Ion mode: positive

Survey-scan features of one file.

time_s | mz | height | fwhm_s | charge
130 | 130.966 | 2.9e1 | 3 | -
131 | 478.114 | 1.7e1 | 3 | -
131 | 262.151 | 9.1e0 | 3 | -
132 | 568.147 | 4.1e1 | 3 | -
132 | 481.108 | 1.8e1 | 3 | -
133 | 189.127 | 1.0e1 | 2 | -
133 | 111.023 | 1.7e1 | 6 | -
134 | 158.005 | 1.5e1 | 3 | -
135 | 117.937 | 9.8e0 | 3 | -
136 | 203.143 | 4.2e1 | 4 | -
136 | 160.082 | 1.9e1 | 4 | -
136 | 206.104 | 7.8e0 | 5 | -
138 | 186.961 | 2.0e1 | 3 | -
138 | 102.090 | 1.8e1 | 6 | -
139 | 189.121 | 2.1e1 | 3 | -
139 | 158.003 | 1.4e1 | 9 | -
142 | 112.961 | 1.5e1 | 7 | -
143 | 142.969 | 7.1e0 | 8 | -
145 | 145.939 | 1.3e1 | 5 | -
145 | 179.051 | 9.1e0 | 4 | -
145 | 130.969 | 4.2e1 | 20 | -
145 | 321.098 | 2.0e1 | 2 | -
145 | 111.981 | 1.2e1 | 6 | -
146 | 102.013 | 7.1e0 | 4 | -
148 | 114.976 | 1.1e1 | 5 | -
149 | 102.095 | 2.0e1 | 9 | -
149 | 443.173 | 1.0e1 | 3 | -
150 | 186.959 | 2.4e1 | 11 | -
150 | 110.020 | 1.1e1 | 6 | -
150 | 307.086 | 1.0e1 | 4 | -
151 | 111.024 | 2.5e1 | 11 | -
151 | 126.962 | 8.1e0 | 4 | -
152 | 155.005 | 2.0e1 | 5 | -
152 | 180.093 | 8.1e0 | 4 | -
153 | 103.056 | 3.7e1 | 3 | -
153 | 149.064 | 3.3e1 | 3 | -
153 | 131.051 | 6.1e1 | 3 | -
153 | 107.054 | 2.4e1 | 3 | -
153 | 168.093 | 1.3e1 | 4 | -
154 | 745.386 | 1.0e1 | 6 | -
155 | 114.975 | 1.5e1 | 4 | -
155 | 117.934 | 1.2e1 | 4 | -
157 | 114.968 | 1.2e1 | 5 | -
157 | 102.015 | 8.2e0 | 4 | -
158 | 186.956 | 2.9e1 | 5 | -
158 | 111.022 | 2.1e1 | 11 | -
159 | 370.007 | 3.6e1 | 4 | -
160 | 158.006 | 1.1e1 | 4 | -
161 | 281.156 | 5.1e1 | 4 | -
161 | 182.987 | 1.0e1 | 4 | -
163 | 422.165 | 1.4e1 | 3 | -
163 | 169.981 | 7.1e0 | 4 | -
163 | 117.938 | 1.3e1 | 5 | -
164 | 132.104 | 1.1e1 | 3 | -
164 | 281.151 | 1.7e1 | 4 | -
164 | 110.020 | 8.1e0 | 3 | -
166 | 159.965 | 9.1e0 | 5 | -
167 | 130.969 | 5.0e1 | 16 | -
168 | 120.081 | 9.1e0 | 3 | -
168 | 112.018 | 1.0e1 | 9 | -
169 | 115.969 | 1.1e1 | 3 | -
170 | 186.962 | 2.3e1 | 3 | -
170 | 102.094 | 2.0e1 | 15 | -
171 | 100.510 | 9.0e0 | 5 | -
171 | 132.106 | 1.8e1 | 3 | -
171 | 139.969 | 7.1e0 | 4 | -
172 | 189.126 | 2.3e1 | 3 | -
173 | 128.952 | 4.1e1 | 4 | -
174 | 111.022 | 3.0e1 | 7 | -
174 | 117.939 | 8.1e0 | 5 | -
174 | 231.177 | 2.9e1 | 4 | -
175 | 360.219 | 1.4e1 | 3 | -
176 | 243.137 | 3.5e1 | 2 | -
178 | 155.008 | 1.3e1 | 5 | -
178 | 112.960 | 1.2e1 | 6 | -
179 | 158.008 | 1.5e1 | 4 | -
180 | 128.955 | 4.9e1 | 29 | -
180 | 158.002 | 1.7e1 | 6 | -
180 | 186.958 | 2.5e1 | 6 | -
180 | 102.093 | 2.3e1 | 3 | -
180 | 114.971 | 1.0e1 | 10 | -
181 | 115.971 | 1.4e1 | 3 | -
181 | 130.014 | 9.1e0 | 3 | -
182 | 159.969 | 1.3e1 | 8 | -
182 | 143.963 | 1.0e1 | 5 | -
182 | 100.512 | 7.8e0 | 4 | -
183 | 112.021 | 1.3e1 | 8 | -
184 | 111.025 | 2.0e1 | 4 | -
185 | 253.122 | 3.7e1 | 3 | -
186 | 111.989 | 1.1e1 | 7 | -
187 | 229.157 | 3.6e1 | 7 | -
187 | 115.969 | 1.1e1 | 8 | -
188 | 158.004 | 2.0e1 | 11 | -
188 | 155.007 | 1.3e1 | 5 | -
188 | 186.962 | 2.9e1 | 3 | -
188 | 110.021 | 8.1e0 | 5 | -
190 | 141.962 | 5.8e1 | 25 | -
191 | 186.956 | 2.6e1 | 8 | -
191 | 112.015 | 9.1e0 | 3 | -
192 | 159.093 | 1.7e1 | 3 | -
192 | 139.968 | 8.6e0 | 4 | -
193 | 159.971 | 1.2e1 | 3 | -
193 | 114.969 | 1.1e1 | 10 | -
194 | 307.175 | 4.2e1 | 4 | -
194 | 111.021 | 2.3e1 | 6 | -
195 | 111.984 | 1.7e1 | 11 | -
195 | 110.024 | 8.1e0 | 4 | -
195 | 259.120 | 7.1e0 | 5 | -
196 | 360.223 | 1.0e1 | 2 | -
196 | 743.209 | 9.3e0 | 5 | -
198 | 159.970 | 8.5e0 | 3 | -
198 | 155.000 | 1.7e1 | 5 | -
200 | 130.971 | 5.1e1 | 44 | -
200 | 110.020 | 1.3e1 | 8 | -
200 | 186.962 | 2.9e1 | 3 | -
200 | 130.013 | 9.1e0 | 4 | -
201 | 263.148 | 1.3e1 | 4 | -
202 | 102.091 | 2.1e1 | 11 | -
203 | 112.961 | 1.2e1 | 5 | -
203 | 112.015 | 1.6e1 | 5 | -
204 | 155.003 | 2.4e1 | 5 | -
205 | 341.152 | 1.1e1 | 4 | -
208 | 141.962 | 6.0e1 | 45 | -
208 | 186.960 | 3.0e1 | 8 | -
209 | 117.943 | 8.6e0 | 4 | -
209 | 473.287 | 8.1e0 | 3 | -
210 | 114.977 | 9.7e0 | 4 | -
211 | 611.173 | 5.2e1 | 4 | -
211 | 169.980 | 9.1e0 | 7 | -
211 | 100.510 | 8.1e0 | 16 | -
213 | 347.134 | 2.4e1 | 4 | -
213 | 743.201 | 1.0e1 | 4 | -
214 | 457.122 | 2.2e1 | 6 | -
214 | 115.970 | 1.2e1 | 5 | -
215 | 185.986 | 9.1e0 | 5 | -
215 | 112.963 | 8.1e0 | 4 | -
216 | 681.075 | 2.3e1 | 3 | -
216 | 596.155 | 9.1e0 | 4 | -
216 | 579.140 | 4.9e1 | 3 | -
216 | 608.115 | 4.6e1 | 3 | -
216 | 603.132 | 2.9e1 | 2 | -
216 | 597.164 | 2.2e1 | 5 | -
216 | 338.547 | 2.1e1 | 4 | -
216 | 924.643 | 1.5e1 | 2 | -
216 | 636.059 | 1.0e1 | 3 | -
217 | 634.065 | 4.3e1 | 4 | -
217 | 1162.317 | 2.6e1 | 3 | -
217 | 139.990 | 9.5e0 | 2 | -
217 | 186.959 | 2.7e1 | 5 | -
217 | 111.982 | 1.7e1 | 6 | -
217 | 114.973 | 1.2e1 | 6 | -
217 | 139.029 | 8.1e0 | 5 | -
218 | 438.199 | 5.7e1 | 3 | -
218 | 110.017 | 9.1e0 | 6 | -
218 | 437.197 | 8.6e0 | 5 | -
218 | 158.001 | 1.7e1 | 4 | -
219 | 369.125 | 1.3e1 | 3 | -
219 | 115.967 | 1.0e1 | 7 | -
219 | 727.221 | 2.6e1 | 5 | -
220 | 467.124 | 6.1e1 | 4 | -
220 | 112.960 | 9.7e0 | 4 | -
220 | 452.182 | 2.7e1 | 2 | -
221 | 100.509 | 1.1e1 | 3 | -
222 | 102.092 | 2.0e1 | 10 | -
222 | 773.223 | 2.3e1 | 3 | -
222 | 130.011 | 1.1e1 | 4 | -
223 | 102.095 | 1.8e1 | 6 | -
223 | 111.020 | 3.3e1 | 18 | -
223 | 743.224 | 2.5e1 | 7 | -
223 | 145.935 | 1.4e1 | 3 | -
223 | 110.019 | 1.0e1 | 4 | -
225 | 457.115 | 7.1e0 | 2 | -
226 | 186.959 | 3.0e1 | 11 | -
226 | 114.974 | 1.0e1 | 2 | -
226 | 112.956 | 8.0e0 | 4 | -
227 | 406.169 | 2.6e1 | 3 | -
228 | 1216.238 | 1.6e1 | 4 | -
228 | 318.196 | 9.4e0 | 4 | -
228 | 579.133 | 4.5e1 | 7 | -
228 | 681.073 | 3.9e1 | 4 | -
228 | 582.552 | 1.8e1 | 4 | -
229 | 102.091 | 1.6e1 | 3 | -
229 | 158.005 | 1.3e1 | 8 | -
229 | 675.083 | 9.1e0 | 4 | -
230 | 728.230 | 3.8e1 | 2 | -
230 | 100.513 | 9.1e0 | 4 | -
231 | 635.073 | 5.0e1 | 3 | 1
231 | 608.120 | 4.9e1 | 4 | -
231 | 1214.236 | 3.6e1 | 2 | -
231 | 338.551 | 3.4e1 | 6 | -
231 | 318.041 | 3.2e1 | 3 | -
232 | 603.139 | 4.5e1 | 3 | -
232 | 597.142 | 2.9e1 | 3 | -
232 | 600.116 | 3.6e1 | 2 | -
232 | 1199.236 | 3.4e1 | 3 | -
232 | 114.973 | 9.1e0 | 3 | -
233 | 102.095 | 1.7e1 | 6 | -
234 | 385.141 | 1.7e1 | 3 | -
236 | 609.165 | 5.6e1 | 4 | -
236 | 333.041 | 2.2e1 | 3 | -
236 | 515.149 | 3.8e1 | 3 | -
237 | 171.994 | 8.1e0 | 6 | -
238 | 757.228 | 4.2e1 | 5 | -
238 | 727.224 | 3.2e1 | 4 | -
238 | 179.072 | 1.0e1 | 2 | -
238 | 100.511 | 8.1e0 | 3 | -
238 | 112.964 | 8.7e0 | 6 | -
239 | 186.962 | 3.7e1 | 13 | -
240 | 337.059 | 3.5e1 | 5 | -
240 | 102.093 | 2.5e1 | 19 | -
240 | 115.967 | 1.6e1 | 7 | -
240 | 111.991 | 1.2e1 | 9 | -
240 | 337.064 | 4.2e1 | 6 | -
241 | 592.251 | 1.1e1 | 3 | -
242 | 111.020 | 3.3e1 | 10 | -
242 | 111.984 | 1.8e1 | 14 | -
242 | 114.971 | 8.8e0 | 4 | -
243 | 158.007 | 1.1e1 | 3 | -
244 | 618.081 | 3.3e1 | 3 | -
244 | 569.173 | 1.7e1 | 4 | -
244 | 592.604 | 1.0e1 | 2 | -
244 | 112.959 | 9.1e0 | 4 | -
245 | 293.073 | 3.3e1 | 3 | -
245 | 481.993 | 2.7e1 | 3 | -
245 | 479.032 | 2.4e1 | 2 | -
245 | 788.243 | 2.2e1 | 3 | -
245 | 435.031 | 1.6e1 | 3 | -
245 | 114.974 | 7.8e0 | 4 | -
247 | 465.109 | 1.2e1 | 3 | -
247 | 431.102 | 4.5e1 | 3 | -
247 | 186.962 | 2.2e1 | 6 | -
248 | 151.043 | 2.3e1 | 3 | -
248 | 158.003 | 1.4e1 | 3 | -
249 | 610.285 | 1.6e1 | 6 | -
249 | 169.982 | 1.0e1 | 10 | -
249 | 659.097 | 2.3e1 | 3 | -
249 | 155.003 | 1.5e1 | 5 | -
249 | 902.156 | 1.2e1 | 2 | -
250 | 1129.316 | 6.1e1 | 2 | -
250 | 1182.223 | 5.4e1 | 2 | -
250 | 592.122 | 4.6e1 | 4 | -
250 | 587.149 | 5.6e1 | 4 | -
250 | 664.082 | 4.7e1 | 4 | -
250 | 564.877 | 1.7e1 | 4 | -
252 | 159.105 | 3.2e1 | 4 | -
252 | 158.005 | 1.4e1 | 5 | -
252 | 177.121 | 1.1e1 | 4 | -
253 | 113.967 | 6.1e1 | 73 | -
254 | 141.960 | 5.4e1 | 6 | -
255 | 110.021 | 1.1e1 | 3 | -
255 | 117.967 | 7.1e0 | 8 | -
255 | 186.964 | 2.8e1 | 7 | -
256 | 112.021 | 1.4e1 | 9 | -
257 | 529.056 | 3.7e1 | 5 | -
257 | 594.143 | 2.2e1 | 4 | -
257 | 325.039 | 1.7e1 | 4 | -
257 | 1244.259 | 4.5e1 | 3 | -
257 | 595.409 | 2.3e1 | 4 | -
257 | 623.133 | 8.1e0 | 3 | -
258 | 617.159 | 6.2e1 | 4 | 1
258 | 633.126 | 2.1e1 | 4 | -
258 | 528.048 | 1.1e1 | 4 | -
259 | 156.965 | 1.1e1 | 3 | -
260 | 593.162 | 1.7e1 | 8 | -
260 | 787.243 | 1.0e1 | 3 | -
260 | 815.241 | 1.0e1 | 3 | -
261 | 110.019 | 1.2e1 | 4 | -
261 | 100.509 | 1.1e1 | 7 | -
261 | 114.972 | 1.1e1 | 6 | -
262 | 110.023 | 8.4e0 | 4 | -
262 | 143.037 | 8.1e0 | 3 | -
262 | 115.967 | 1.3e1 | 6 | -
263 | 811.136 | 4.3e1 | 2 | -
263 | 810.119 | 4.2e1 | 3 | -
263 | 566.174 | 3.8e1 | 3 | -
263 | 597.173 | 3.7e1 | 4 | -
264 | 760.201 | 5.8e1 | 3 | -
264 | 771.222 | 2.4e1 | 3 | -
264 | 665.109 | 1.8e1 | 4 | -
265 | 647.163 | 5.6e1 | 4 | 1
265 | 102.094 | 2.0e1 | 14 | -
265 | 340.055 | 1.9e1 | 3 | -
265 | 842.133 | 1.8e1 | 4 | -
265 | 819.202 | 3.4e1 | 4 | -
265 | 651.633 | 2.5e1 | 3 | -
265 | 663.140 | 1.7e1 | 3 | -
265 | 177.061 | 1.4e1 | 4 | -
265 | 341.056 | 1.1e1 | 4 | -
266 | 801.212 | 3.1e1 | 3 | -
266 | 559.060 | 2.2e1 | 3 | -
266 | 100.513 | 1.1e1 | 5 | -
266 | 219.107 | 2.5e1 | 3 | -
267 | 579.179 | 3.1e1 | 10 | -
268 | 186.960 | 2.8e1 | 8 | -
268 | 577.169 | 1.7e1 | 5 | -
268 | 112.956 | 1.1e1 | 6 | -
269 | 171.989 | 7.1e0 | 5 | -
270 | 593.170 | 1.9e1 | 4 | -
270 | 156.968 | 1.5e1 | 2 | -
270 | 110.020 | 1.4e1 | 9 | -
270 | 737.425 | 1.1e1 | 4 | -
270 | 145.935 | 1.0e1 | 12 | -
271 | 596.175 | 4.3e1 | 5 | -
271 | 801.222 | 2.3e1 | 3 | -
271 | 627.193 | 1.5e1 | 4 | -
271 | 112.961 | 1.1e1 | 7 | -
272 | 715.136 | 5.8e1 | 3 | -
272 | 128.955 | 4.9e1 | 34 | -
272 | 169.979 | 1.3e1 | 9 | -
273 | 594.153 | 1.1e1 | 6 | -
273 | 143.965 | 8.1e0 | 4 | -
274 | 130.012 | 1.0e1 | 9 | -
275 | 757.208 | 5.1e1 | 4 | -
275 | 787.224 | 5.0e1 | 3 | -
275 | 100.509 | 1.3e1 | 13 | -
276 | 611.171 | 1.9e1 | 6 | -
276 | 609.200 | 1.9e1 | 4 | -
276 | 595.172 | 5.9e1 | 29 | -
276 | 114.975 | 1.4e1 | 4 | -
277 | 111.983 | 1.4e1 | 4 | -
278 | 117.936 | 7.1e0 | 4 | -
279 | 671.174 | 1.2e1 | 3 | -
279 | 110.019 | 1.6e1 | 13 | -
279 | 171.998 | 1.2e1 | 4 | -
280 | 521.206 | 3.0e1 | 3 | -
280 | 312.130 | 2.9e1 | 3 | -
280 | 137.060 | 2.3e1 | 4 | -
280 | 559.159 | 1.4e1 | 3 | -
281 | 787.221 | 5.1e1 | 4 | -
282 | 165.056 | 3.7e1 | 3 | -
282 | 289.996 | 2.9e1 | 3 | -
282 | 102.093 | 2.6e1 | 15 | -
282 | 540.252 | 1.9e1 | 5 | -
283 | 186.961 | 3.4e1 | 12 | -
283 | 185.988 | 1.3e1 | 4 | -
283 | 145.929 | 1.3e1 | 4 | -
284 | 111.986 | 2.0e1 | 8 | -
285 | 171.999 | 1.1e1 | 2 | -
286 | 112.018 | 2.1e1 | 20 | -
286 | 479.124 | 5.9e1 | 4 | -
286 | 100.513 | 1.4e1 | 3 | -
286 | 143.963 | 1.0e1 | 7 | -
287 | 186.961 | 3.4e1 | 8 | -
287 | 114.972 | 1.0e1 | 8 | -
287 | 102.013 | 9.1e0 | 3 | -
287 | 158.008 | 1.4e1 | 6 | -
287 | 117.941 | 1.0e1 | 4 | -
288 | 577.159 | 3.6e1 | 7 | -
288 | 117.963 | 1.0e1 | 4 | -
289 | 171.989 | 1.1e1 | 4 | -
290 | 142.967 | 7.1e0 | 5 | -
291 | 854.148 | 5.7e1 | 3 | -
291 | 624.287 | 1.6e1 | 3 | -
291 | 209.164 | 9.1e0 | 4 | -
292 | 795.141 | 3.4e1 | 4 | -
292 | 797.664 | 2.4e1 | 3 | -
292 | 763.229 | 1.1e1 | 4 | -
293 | 413.073 | 3.7e1 | 4 | -
293 | 1594.344 | 2.5e1 | 5 | 1
293 | 780.207 | 8.1e0 | 4 | -
293 | 793.214 | 3.9e1 | 5 | -
293 | 648.093 | 3.7e1 | 5 | -
294 | 785.218 | 1.7e1 | 2 | -
294 | 385.132 | 5.2e1 | 3 | -
294 | 509.133 | 3.3e1 | 3 | -
295 | 463.130 | 1.7e1 | 4 | -
295 | 158.008 | 1.7e1 | 5 | -
295 | 102.092 | 1.6e1 | 4 | -
296 | 596.178 | 1.2e1 | 4 | -
296 | 577.170 | 4.2e1 | 3 | -
296 | 207.067 | 3.7e1 | 4 | -
296 | 789.175 | 1.2e1 | 4 | -
297 | 115.964 | 1.2e1 | 5 | -
297 | 185.986 | 1.0e1 | 7 | -
298 | 186.959 | 3.4e1 | 15 | -
298 | 355.129 | 3.4e1 | 3 | -
298 | 624.297 | 1.4e1 | 6 | -
298 | 581.167 | 1.2e1 | 4 | -
298 | 579.178 | 2.2e1 | 3 | -
298 | 110.021 | 1.3e1 | 7 | -
298 | 112.963 | 1.2e1 | 4 | -
299 | 111.990 | 1.9e1 | 4 | -
299 | 156.966 | 7.9e0 | 6 | -
299 | 671.193 | 4.9e1 | 4 | -
299 | 128.956 | 4.4e1 | 6 | -
299 | 177.060 | 1.4e1 | 2 | -
300 | 671.209 | 3.1e1 | 3 | -
302 | 569.821 | 3.0e1 | 3 | -
302 | 182.992 | 1.5e1 | 5 | -
302 | 139.987 | 1.0e1 | 8 | -
302 | 102.017 | 7.4e0 | 4 | -
302 | 596.301 | 9.1e0 | 7 | -
302 | 565.163 | 8.1e0 | 3 | -
304 | 110.020 | 1.6e1 | 4 | -
306 | 182.981 | 2.0e1 | 5 | -
306 | 117.939 | 8.1e0 | 5 | -
307 | 112.018 | 2.4e1 | 31 | -
307 | 177.059 | 1.1e1 | 4 | -
308 | 154.999 | 2.5e1 | 5 | -
308 | 787.216 | 2.4e1 | 3 | -
